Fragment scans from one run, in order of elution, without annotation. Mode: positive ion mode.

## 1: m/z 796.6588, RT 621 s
mass/charge|intensity
291.2240|35
315.1864|43
444.2281|71
445.2422|36
446.2218|54
488.2169|55
492.2769|42
504.2447|100
505.1472|42
519.3813|38
532.2414|53
661.4590|49
708.3769|44
736.4304|47

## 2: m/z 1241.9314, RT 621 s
mass/charge|intensity
620.2921|3
621.3056|100
622.3098|53
623.3127|13
624.3077|3
624.4341|3
643.2880|7
661.4595|3
673.2979|7
674.3008|6
677.4699|3
678.4709|3

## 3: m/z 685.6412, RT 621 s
mass/charge|intensity
227.0955|44
337.0819|44
367.2197|59
463.3067|52
474.1977|49
503.3319|100
505.3501|44
527.3652|47
549.2859|52
598.4148|50
617.4401|44
640.4139|72
682.4380|66
683.4471|84

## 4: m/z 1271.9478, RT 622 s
mass/charge|intensity
619.4622|8
620.4160|8
621.3060|100
622.3086|65
623.3083|11
626.3195|10
650.4598|8
651.3189|41
652.3256|27
653.3224|9
659.4484|8
673.3011|42
674.2996|8
677.4586|9

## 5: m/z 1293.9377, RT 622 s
mass/charge|intensity
519.3717|10
621.3008|12
643.2842|25
643.4539|14
644.4492|8
651.3168|29
659.4450|10
661.4658|11
662.4619|12
673.2985|100
674.3021|27
675.3110|11
677.4557|15
678.4593|9

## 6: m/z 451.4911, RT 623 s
mass/charge|intensity
147.0777|25
149.1301|25
161.0932|25
175.0786|28
179.1204|25
191.1483|24
212.2159|26
245.1302|26
339.1864|23
413.2648|100
414.2595|36
449.3503|29
449.3606|46
449.4013|25

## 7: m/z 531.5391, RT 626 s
mass/charge|intensity
98.1008|32
209.1098|39
221.1170|87
227.9415|33
256.2562|35
293.1385|37
339.1011|33
356.7000|40
361.1797|35
485.3785|32
496.3129|31
503.8493|35
528.4189|52
529.3863|100

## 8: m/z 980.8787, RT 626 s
mass/charge|intensity
643.2893|100
644.2894|46
645.2933|11

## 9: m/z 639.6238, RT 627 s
mass/charge|intensity
313.2677|33
314.2746|33
331.1848|40
361.2337|64
487.2016|27
559.2672|73
560.2775|42
587.2643|27
619.2911|48
623.4404|28
635.4577|28
636.4489|27
637.3023|100
637.4362|50

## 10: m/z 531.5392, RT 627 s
mass/charge|intensity
275.1615|37
277.1347|37
279.1912|64
355.1646|37
357.2457|37
475.5631|48
485.3452|80
489.0518|41
513.3914|42
516.3644|38
524.3187|39
528.3889|56
529.3862|100
529.5524|37

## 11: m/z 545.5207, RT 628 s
mass/charge|intensity
91.0508|37
165.0885|31
178.1146|29
193.0139|41
211.0602|27
222.1554|28
268.0796|39
287.1619|28
315.1573|29
315.1912|100
316.1884|28
530.3884|28
543.3905|77
543.4271|94

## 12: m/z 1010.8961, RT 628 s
mass/charge|intensity
531.4029|5
627.2673|4
671.2759|4
673.2993|100
674.3020|46
675.3082|12

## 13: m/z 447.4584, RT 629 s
mass/charge|intensity
111.0788|37
191.1000|52
191.1255|37
242.9280|38
242.9528|45
292.9951|41
298.8119|37
304.8388|40
429.0452|39
444.4093|41
445.3275|100
445.3669|85
445.7530|42
445.8416|50

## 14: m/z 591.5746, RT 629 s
mass/charge|intensity
109.1012|8
147.1214|8
184.9710|8
203.1319|8
315.0909|12
315.1952|8
337.1866|8
355.2463|9
461.3637|10
488.3423|8
532.1580|8
588.4346|19
588.9269|9
589.4033|100

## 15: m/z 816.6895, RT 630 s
mass/charge|intensity
291.2158|30
504.2448|33
528.2914|27
580.2740|25
590.2773|24
647.3583|26
728.3856|100
729.3870|51
730.3904|61
731.3916|36
798.4756|38
799.4728|39
801.4732|34
814.4499|24

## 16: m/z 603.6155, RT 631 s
mass/charge|intensity
145.0993|14
214.1531|14
273.1839|26
301.1696|14
302.1894|11
313.2687|33
314.2737|17
515.3683|13
533.3729|16
585.4496|29
586.4492|26
587.4559|11
601.4022|19
601.4764|100

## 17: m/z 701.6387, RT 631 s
mass/charge|intensity
158.9625|12
226.9524|18
312.2536|11
313.2714|10
335.1489|12
360.3202|100
361.3217|58
362.3259|20
362.9184|11
463.2975|10
599.2535|12
672.4021|9
683.4575|10
699.4556|18

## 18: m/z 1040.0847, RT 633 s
mass/charge|intensity
531.4026|100
532.4060|36
533.4058|12
643.2916|4
644.2943|3
685.4371|3

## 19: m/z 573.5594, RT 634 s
mass/charge|intensity
125.0971|21
155.0652|20
157.0968|19
185.1344|23
245.1461|22
249.1470|33
279.0818|20
286.1764|23
316.1986|20
345.2286|21
569.4524|26
570.3509|21
571.4011|43
571.4620|100

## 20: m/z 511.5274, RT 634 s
mass/charge|intensity
170.1056|12
200.1540|15
282.3150|12
301.6966|12
318.8208|16
414.2664|15
417.3730|22
446.3740|17
475.1608|13
491.4071|100
492.4082|67
508.5798|55
509.3860|24
509.5869|65

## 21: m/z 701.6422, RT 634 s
mass/charge|intensity
211.0537|19
301.1944|13
347.1852|13
360.3224|100
361.1590|14
361.3248|73
362.3294|16
407.2773|22
463.3007|16
503.3317|16
565.3934|17
699.4202|16
699.4661|24
699.5238|16

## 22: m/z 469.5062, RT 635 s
mass/charge|intensity
129.0705|31
155.1240|29
219.0589|31
247.2384|30
258.1060|32
285.2495|37
335.7893|36
336.2344|34
346.0612|33
374.8209|31
407.3715|30
417.4241|31
466.3826|32
467.4136|100

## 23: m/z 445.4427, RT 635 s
mass/charge|intensity
107.1011|70
119.1034|64
191.1283|94
209.1973|64
237.1743|58
241.0865|58
255.3060|60
332.3549|67
391.2712|65
402.4331|58
404.7884|65
442.3651|86
443.3806|100
443.4400|70

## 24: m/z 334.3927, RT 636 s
mass/charge|intensity
95.0970|21
113.1095|20
128.1293|22
142.1396|20
149.1487|22
152.1437|23
163.1687|44
169.1855|24
170.1760|36
184.1910|22
201.1659|25
280.3391|21
318.2932|22
321.3588|100

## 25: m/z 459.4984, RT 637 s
mass/charge|intensity
122.1309|68
125.0988|58
139.1143|65
178.1703|57
193.1419|62
344.6524|57
360.4215|100
364.4409|63
372.1307|62
380.1104|58
421.4171|57
445.4919|61
448.1823|62
456.3398|58

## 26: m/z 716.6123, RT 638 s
mass/charge|intensity
164.1141|34
166.0476|30
363.2877|29
396.3627|52
432.3459|100
433.3621|55
434.3451|51
443.3625|37
460.3527|55
463.3439|34
650.6539|34

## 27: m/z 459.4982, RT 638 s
mass/charge|intensity
153.1340|40
185.9344|40
193.1693|47
203.1923|42
286.9021|45
289.0945|49
319.3755|49
360.4296|43
371.0443|52
389.4222|50
427.4614|63
445.4926|62
457.4406|60
457.4880|100

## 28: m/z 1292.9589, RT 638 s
mass/charge|intensity
635.5013|73
636.5034|25
637.5041|4
657.4889|100
658.4932|41
659.4964|17
659.6376|10
660.6385|6
661.6481|5
662.6494|3

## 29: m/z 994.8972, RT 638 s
mass/charge|intensity
485.4966|4
531.5494|6
657.4891|100
658.4911|39
659.4939|10

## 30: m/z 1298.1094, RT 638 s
mass/charge|intensity
635.5004|100
636.5043|41
637.5068|13
657.4879|11
658.4910|13
659.4961|4
659.6380|4
660.6358|3
661.6444|3

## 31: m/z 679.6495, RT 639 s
mass/charge|intensity
207.1505|12
313.3604|12
407.3862|14
507.5018|19
508.5117|19
517.5269|18
519.5072|39
520.5125|14
533.5249|20
643.6413|15
663.6363|16
664.6299|11
676.6548|11
677.6508|100

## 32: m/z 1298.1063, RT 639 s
mass/charge|intensity
635.5001|100
636.5028|46
637.5071|9
657.4882|12
658.4961|7
659.4969|3
659.6335|5
660.6292|4
661.6474|5
667.5033|3

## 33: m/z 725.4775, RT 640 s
mass/charge|intensity
263.1990|4
485.4991|8
486.4931|4
657.4874|16
658.4902|12
659.6322|13
660.6431|4
661.6444|4
679.4733|7
680.4822|6
685.6265|100
686.6284|49
687.6308|16
688.6322|4

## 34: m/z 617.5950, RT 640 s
mass/charge|intensity
273.2586|17
313.3600|16
345.2744|13
392.3597|13
461.3598|21
485.4879|17
492.3887|14
533.4116|14
561.4432|100
562.4399|24
593.4388|15
601.6093|13
614.6262|16
615.5972|66

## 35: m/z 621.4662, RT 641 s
mass/charge|intensity
291.2752|9
311.3418|9
313.3621|12
460.3506|13
461.3576|11
485.5013|8
519.3737|8
561.4438|100
562.4491|22
563.4513|9
603.6320|12
604.6357|12
618.6162|8
619.6257|53

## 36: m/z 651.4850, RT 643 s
mass/charge|intensity
376.3605|17
459.3470|17
475.3712|15
486.4907|15
559.4276|100
560.4329|32
578.4500|17
587.4341|42
633.4888|18
634.4863|21
647.6640|15
648.6686|52
649.4984|16
649.6813|55

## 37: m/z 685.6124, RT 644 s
mass/charge|intensity
95.1217|36
138.0816|25
269.2609|27
335.3344|28
347.3702|26
355.2245|42
379.2366|34
405.2862|100
500.4503|26
597.6362|30
645.3575|26
656.5415|39
682.8497|29
683.7209|58

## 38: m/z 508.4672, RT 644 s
mass/charge|intensity
135.0990|29
139.1309|28
230.1291|60
337.3625|41
463.5549|85
464.5607|46
467.5224|36
475.9930|29
491.5987|57
505.5253|29
505.5625|100
506.5405|44
506.5850|80
506.7626|34

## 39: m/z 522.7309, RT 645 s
mass/charge|intensity
235.2259|54
248.1463|85
265.2353|48
462.7213|65
463.5482|55
467.0436|56
483.5251|100
484.5223|72
501.5910|49
519.5560|88
520.4412|49
520.6042|53
520.7819|71
520.8636|48

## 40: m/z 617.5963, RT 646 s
mass/charge|intensity
342.2928|15
398.3249|15
461.3431|21
464.4214|15
479.4458|33
533.3754|23
557.5069|30
561.4187|51
562.4214|42
600.5771|26
601.5811|24
614.5941|21
614.6020|21
615.6006|100

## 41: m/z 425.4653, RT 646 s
mass/charge|intensity
51.0692|11
107.1115|24
159.1529|18
163.1498|18
175.1528|11
185.1736|16
187.1936|20
215.1919|28
227.2375|10
385.0519|11
385.4387|17
409.2271|11
411.4655|19
425.4596|100

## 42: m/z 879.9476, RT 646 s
mass/charge|intensity
227.0019|6
291.2945|6
451.4611|100
452.4660|42
453.4641|7
456.4509|7
465.4241|6
469.4779|24
470.4761|19
485.4773|10
649.5739|7
657.4495|7
876.7908|6
877.7361|6

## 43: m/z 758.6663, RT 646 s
mass/charge|intensity
247.1896|10
304.1854|10
392.3260|22
395.3276|12
432.3402|15
448.3673|100
449.3736|48
450.3661|48
487.4908|10
541.5368|10
576.5059|10
589.5832|15
657.4520|17
756.6433|30

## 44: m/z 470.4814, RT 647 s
mass/charge|intensity
121.1000|10
178.7846|9
183.0303|10
192.0608|100
193.0612|19
203.0302|8
270.2412|24
271.2448|12
288.2480|15
379.9136|11
467.3524|17
467.5352|43
468.3874|11
468.5409|18

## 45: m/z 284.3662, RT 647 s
mass/charge|intensity
113.0533|88
222.0931|83
236.1272|78
238.1268|100
241.0275|64
243.8810|51
247.1595|98
260.1358|78
269.1332|71

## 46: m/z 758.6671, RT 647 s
mass/charge|intensity
287.1281|11
392.2328|14
393.2389|11
396.2510|16
434.2481|13
448.2589|100
449.2592|61
450.2559|63
451.2515|14
451.2830|12
622.4194|12
712.4279|13
756.4550|61
756.5505|11

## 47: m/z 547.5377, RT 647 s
mass/charge|intensity
145.1086|10
157.1063|10
201.1451|9
208.0953|9
219.0956|10
229.1423|10
235.1292|12
275.2036|10
303.2330|14
321.2514|18
375.1762|10
483.3450|13
492.4601|10
545.4133|100

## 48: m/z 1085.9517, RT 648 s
mass/charge|intensity
420.8731|3
492.3938|4
557.2837|4
563.3011|6
585.2851|14
586.2927|7
607.2595|4
635.3212|10
636.3179|7
657.3021|100
658.3038|43
659.3060|12
673.2979|4
940.5702|3

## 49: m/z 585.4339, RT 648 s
mass/charge|intensity
148.1204|35
158.9603|49
205.0858|46
205.1913|35
226.9482|51
323.2275|42
361.2357|58
441.3191|36
479.3728|36
485.3597|38
572.0719|41
582.4078|51
583.2618|41
583.3949|100

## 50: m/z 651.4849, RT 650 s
mass/charge|intensity
463.2139|16
477.2271|30
478.2310|16
549.2792|19
559.2652|18
561.2834|15
563.2684|14
565.2626|20
578.2858|100
579.2900|44
585.2793|47
586.2828|23
633.3042|22
649.4482|51

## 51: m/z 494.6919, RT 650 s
mass/charge|intensity
149.0569|6
226.9488|16
242.2094|7
242.2827|11
243.2170|6
270.1038|6
270.2402|77
270.3127|7
271.2410|17
333.3388|6
393.3368|6
489.7869|7
491.3718|9
492.3979|100

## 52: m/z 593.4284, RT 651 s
mass/charge|intensity
421.2450|20
452.2210|13
488.2069|17
492.2114|15
503.2460|38
504.2461|39
549.2798|20
561.2806|14
565.2958|13
566.3175|14
589.4429|17
590.4400|100
591.4229|78
593.4254|58

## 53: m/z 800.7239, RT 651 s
mass/charge|intensity
136.1105|23
226.9476|26
339.1674|69
381.3329|25
459.2237|100
460.2222|34
498.9030|24
613.3945|29
614.3937|24
635.3286|53
636.3228|32
782.5370|20
798.4647|81
798.5541|20

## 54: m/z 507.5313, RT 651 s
mass/charge|intensity
291.2654|35
333.3083|61
334.3100|43
377.3013|50
378.3042|37
393.3325|42
463.3779|50
464.3817|52
465.3710|41
477.3875|88
478.3870|35
505.3250|76
505.3734|100
505.4249|55

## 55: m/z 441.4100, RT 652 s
mass/charge|intensity
139.0497|37
206.0852|28
248.2096|35
262.8626|30
281.1405|29
306.9019|36
315.1532|36
331.3443|31
352.6682|36
358.2330|42
372.1648|39
403.3119|28
438.4972|65
439.3452|100

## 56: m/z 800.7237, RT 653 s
mass/charge|intensity
158.9635|39
179.1368|22
226.9552|32
255.1055|22
335.1999|25
339.1673|100
364.2772|49
424.2012|22
459.2267|70
460.2279|43
613.3941|37
635.3308|37
681.4277|26
798.4768|61

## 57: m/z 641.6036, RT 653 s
mass/charge|intensity
313.2708|61
329.1708|42
333.2010|72
389.2230|31
405.2574|40
475.3105|42
515.3341|76
516.3530|37
555.3682|30
564.2904|38
621.4709|51
638.3196|32
638.4575|35
639.4531|100

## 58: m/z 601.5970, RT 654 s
mass/charge|intensity
161.0532|8
209.1340|8
294.9285|8
351.2535|8
375.2472|9
507.4594|10
520.8267|9
543.4514|8
585.4487|19
587.4724|13
595.6298|9
598.2450|11
598.4371|14
599.4246|100

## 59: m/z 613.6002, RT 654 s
mass/charge|intensity
309.1695|24
343.1823|37
361.2324|22
379.2494|31
449.3252|28
490.3594|38
491.3332|58
530.3895|55
531.3637|100
571.3975|72
572.3994|27
578.3742|23
599.4322|75
611.4299|39

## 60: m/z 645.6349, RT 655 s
mass/charge|intensity
331.1840|15
333.2006|43
335.2233|14
389.2329|16
392.2563|17
409.2557|25
516.3776|21
517.3376|19
557.3842|29
558.3787|12
574.4186|12
642.4391|26
642.4897|14
643.4542|100

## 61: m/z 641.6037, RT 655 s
mass/charge|intensity
279.1148|32
329.1744|45
333.1987|92
362.2331|33
475.3047|27
515.3467|45
516.3770|34
517.3441|39
554.3895|33
557.3822|56
573.4114|66
621.4668|38
638.3282|52
639.4543|100

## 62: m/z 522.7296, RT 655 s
mass/charge|intensity
207.1091|38
244.0159|57
259.1578|41
270.2777|47
270.3149|92
388.8497|38
455.3489|61
480.5215|44
485.3492|57
519.3611|54
520.2894|46
520.3359|100
520.3881|73
520.5758|60

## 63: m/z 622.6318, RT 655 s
mass/charge|intensity
235.1347|42
367.2396|42
445.3598|43
485.3623|45
492.1518|42
532.3942|50
561.2837|63
561.4158|46
593.2818|45
619.2185|58
619.4412|100
619.5118|57
620.2158|73
620.4517|98

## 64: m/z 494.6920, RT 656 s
mass/charge|intensity
158.9655|35
214.1922|40
226.9518|86
242.2831|98
269.2319|35
270.2389|59
270.3174|100
310.8326|39
391.2364|35
425.3654|41
451.3528|56
491.3578|49
491.4409|34
492.3975|99

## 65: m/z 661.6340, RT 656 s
mass/charge|intensity
211.0583|19
407.2716|33
439.2054|17
519.3640|23
520.3715|14
573.3776|29
574.3929|18
575.3847|23
613.4042|13
615.4108|18
616.4233|14
658.3098|49
659.3098|25
659.4504|100

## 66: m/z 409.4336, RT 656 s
mass/charge|intensity
140.9879|68
162.0319|77
185.1425|79
187.1426|81
231.1266|72
248.1123|67
253.8795|75
255.2100|93
295.0887|74
337.3344|77
343.1349|65
368.2242|77
395.4047|65
407.3108|100

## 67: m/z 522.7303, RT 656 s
mass/charge|intensity
140.0395|45
179.1046|44
248.1468|46
252.8689|42
269.2385|55
270.3129|56
271.3130|41
355.3231|43
458.3613|41
483.3459|100
484.3390|50
485.3555|77
519.3912|44
520.5959|94

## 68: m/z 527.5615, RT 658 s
mass/charge|intensity
119.0807|12
226.9497|49
279.1963|13
289.1882|15
328.0992|12
362.9317|13
456.8419|13
480.5127|25
483.3470|19
498.7004|12
524.4856|12
524.8494|12
525.3552|13
525.4112|100

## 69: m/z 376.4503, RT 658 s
mass/charge|intensity
142.0203|46
144.0771|43
161.0910|53
161.2047|51
215.0176|43
248.9566|42
262.8790|47
265.1525|59
306.9013|57
321.8204|47
334.3015|46
337.9163|55
374.2094|51
374.2959|100

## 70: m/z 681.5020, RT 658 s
mass/charge|intensity
235.1269|17
254.1145|14
298.9101|15
313.2660|16
343.2202|21
465.2232|16
503.2454|27
549.2726|15
574.4203|16
593.2778|100
594.2800|23
618.4446|14
678.4739|29
679.4701|26

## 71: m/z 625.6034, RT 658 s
mass/charge|intensity
141.0235|10
203.1158|23
317.1828|11
361.2193|15
391.2368|13
402.2266|19
499.3130|100
500.3153|25
589.4812|12
601.4065|35
602.4074|20
622.4727|30
623.3235|18
623.4395|21

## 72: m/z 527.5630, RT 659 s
mass/charge|intensity
209.1216|11
226.9513|18
227.1042|12
286.1751|16
324.3056|12
336.2124|12
351.9463|12
442.2732|12
459.3408|12
485.3492|17
524.6033|23
525.1669|14
525.4135|100
525.5319|12

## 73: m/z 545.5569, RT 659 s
mass/charge|intensity
93.0693|43
119.0847|40
223.1266|69
259.1385|40
289.1791|40
311.2567|66
333.1597|46
419.2779|100
422.2873|45
429.2923|50
470.3561|64
478.2451|56
529.3624|45
543.3973|91

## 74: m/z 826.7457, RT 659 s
mass/charge|intensity
168.1896|30
226.9509|62
235.0001|29
375.2264|30
390.2933|45
409.3288|98
415.1073|31
441.2939|100
442.2931|31
485.3495|33
762.4493|30
823.6041|44
824.4758|69
824.5267|50

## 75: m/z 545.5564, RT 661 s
mass/charge|intensity
129.0866|36
179.1021|33
196.1840|34
208.1133|34
291.1973|44
315.1923|33
333.1548|34
429.2960|52
430.2936|46
447.3117|46
465.3181|52
502.4896|44
542.3796|65
543.3975|100

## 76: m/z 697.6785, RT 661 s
mass/charge|intensity
226.9488|15
346.8714|15
348.8705|14
361.1965|14
373.2701|100
374.2745|20
499.3224|12
571.4370|16
572.4379|12
615.4232|56
616.4283|27
629.4113|14
694.4872|18
695.4847|24

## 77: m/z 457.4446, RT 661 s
mass/charge|intensity
53.0036|60
147.1126|62
177.0834|46
219.1333|61
250.1545|53
251.9205|71
252.8722|48
364.9853|46
383.4145|46
391.3627|46
420.2502|56
455.3425|100
455.3965|87
455.7873|49

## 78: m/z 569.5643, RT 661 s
mass/charge|intensity
158.9646|16
226.9493|25
261.1452|16
315.1994|14
317.1743|14
341.2082|100
342.2108|16
343.2217|15
522.2892|16
566.3118|24
566.3929|14
567.3007|22
567.4113|43
567.8744|15

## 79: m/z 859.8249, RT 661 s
mass/charge|intensity
171.0076|5
226.9491|11
303.1610|6
441.2962|100
442.2964|35
443.3099|12
443.3500|10
444.3112|6
461.4006|6
469.3578|6
598.3770|6
676.4589|7
685.0481|5
727.3622|6

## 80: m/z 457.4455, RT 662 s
mass/charge|intensity
177.0554|1
181.0882|1
195.1184|1
245.2937|1
329.2443|1
329.3671|1
360.4191|1
441.4776|1
443.4514|1
451.7731|1
454.4536|1
455.4294|3
455.4606|2
457.4412|100

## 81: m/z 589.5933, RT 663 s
mass/charge|intensity
223.1833|14
285.3093|17
286.2495|15
311.3270|12
362.3302|14
363.3383|16
379.3415|12
449.4226|10
491.4532|37
586.4390|13
586.5787|12
587.4289|16
587.5662|26
589.5881|100

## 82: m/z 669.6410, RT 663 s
mass/charge|intensity
164.1104|22
350.3611|21
363.2863|19
432.3341|40
460.3284|19
460.4273|20
541.4817|16
577.3981|18
601.5909|17
623.5779|28
637.5839|19
666.4966|17
667.6244|86
669.6323|100

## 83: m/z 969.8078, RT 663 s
mass/charge|intensity
228.0808|13
506.4531|21
537.3795|54
538.3868|23
539.3909|11
639.3971|15
641.4238|19
642.4265|17
660.4129|11
710.4641|11
727.4738|30
728.4825|20
729.4669|11
969.7983|100

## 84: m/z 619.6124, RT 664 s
mass/charge|intensity
138.0966|37
198.1424|27
335.3438|20
393.4623|24
405.4530|23
459.4396|22
476.5707|23
545.6294|26
561.5455|22
562.6309|20
571.6580|25
601.7274|30
616.7641|20
617.7338|100

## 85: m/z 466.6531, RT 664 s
mass/charge|intensity
139.1399|45
148.1505|58
149.0897|49
149.1602|42
154.0948|45
192.1605|100
239.2614|46
247.0843|43
267.0915|52
309.2425|60
333.3721|55
357.4401|54
359.3321|47
363.1537|59

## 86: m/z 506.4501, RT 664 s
mass/charge|intensity
191.2289|19
229.1711|21
339.4040|19
351.4210|23
353.4354|19
367.1595|18
401.4718|21
441.5100|100
442.5127|41
463.5392|20
468.5719|20
503.6934|21
503.7384|28
504.0565|26

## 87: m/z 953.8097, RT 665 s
mass/charge|intensity
511.3805|47
512.3851|49
525.3682|64
555.3510|42
569.3732|47
570.3845|51
597.4099|100
598.4112|48
612.4404|70
613.4481|50
656.4410|59
657.4437|43
935.7726|53
936.7794|50

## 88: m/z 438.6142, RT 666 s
mass/charge|intensity
121.1352|100
138.0067|82
144.1704|82
195.1049|95
208.1991|87
226.8100|80
315.2144|84
336.7118|89
337.2891|78
371.2552|80
395.3271|98
407.9005|84
420.4053|84
430.7327|93

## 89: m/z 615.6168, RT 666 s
mass/charge|intensity
141.0469|47
154.0917|28
313.3354|29
363.3419|30
379.3238|50
385.3226|30
405.3573|30
489.4427|34
493.4731|31
517.4695|32
519.4346|29
562.4929|36
600.5845|37
613.5892|100

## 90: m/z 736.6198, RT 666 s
mass/charge|intensity
227.0024|88
233.1826|64
285.1488|56
289.2000|56
397.3283|56
432.3352|56
601.5721|63
669.6272|100
672.5560|59
674.6143|60
732.6264|54
733.6743|86
734.0321|60
734.6413|81

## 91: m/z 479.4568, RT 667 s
mass/charge|intensity
116.1130|15
153.0542|15
201.1013|15
220.1073|45
221.1160|15
242.2845|25
325.2211|28
425.3574|16
436.4380|17
441.2963|100
442.3012|29
454.0805|16
476.3463|26
477.3922|23

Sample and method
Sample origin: Cyanobacteria
MS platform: maXis
Preparation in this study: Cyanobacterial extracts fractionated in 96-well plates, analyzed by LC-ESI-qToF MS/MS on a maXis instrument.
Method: LC-ESI-qToF MS/MS, maXis
Title: Cyanobacteria
Repository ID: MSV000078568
